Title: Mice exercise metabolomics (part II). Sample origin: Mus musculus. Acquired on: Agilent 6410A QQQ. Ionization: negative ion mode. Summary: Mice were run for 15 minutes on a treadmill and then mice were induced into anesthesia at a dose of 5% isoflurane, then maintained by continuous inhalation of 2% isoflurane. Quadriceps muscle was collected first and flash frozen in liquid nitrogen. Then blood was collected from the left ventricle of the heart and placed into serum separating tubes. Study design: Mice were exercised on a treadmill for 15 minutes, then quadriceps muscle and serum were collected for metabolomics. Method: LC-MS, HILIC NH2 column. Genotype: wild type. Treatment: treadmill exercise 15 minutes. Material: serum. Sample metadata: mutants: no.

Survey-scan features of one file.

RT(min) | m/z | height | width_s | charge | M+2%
31.53 | 232.930 | 8.4e3 | 7 | - | -
31.55 | 210.934 | 4.8e3 | 32 | - | -
31.65 | 208.937 | 1.0e4 | 32 | - | -
31.73 | 172.960 | 6.3e3 | 32 | - | -
31.92 | 248.975 | 6.1e3 | 132 | - | -
31.97 | 247.043 | 1.1e4 | 32 | - | -
32.00 | 249.038 | 4.7e3 | 5 | - | -
32.03 | 980.017 | 5.0e4 | 376 | 1 | -
32.03 | 955.973 | 3.0e4 | 194 | - | -
32.08 | 255.242 | 6.2e3 | 6 | - | -
32.15 | 249.046 | 4.8e3 | 6 | - | -
32.35 | 248.974 | 6.6e3 | 32 | 1 | -
32.43 | 232.927 | 8.3e3 | 110 | - | -
32.68 | 249.041 | 4.9e3 | 12 | - | -
33.20 | 208.937 | 1.0e4 | 135 | - | -
33.58 | 210.934 | 5.2e3 | 110 | - | -
33.87 | 247.043 | 1.3e4 | 110 | - | -
34.18 | 232.925 | 7.7e3 | 18 | - | -
34.32 | 208.935 | 9.8e3 | 11 | - | -
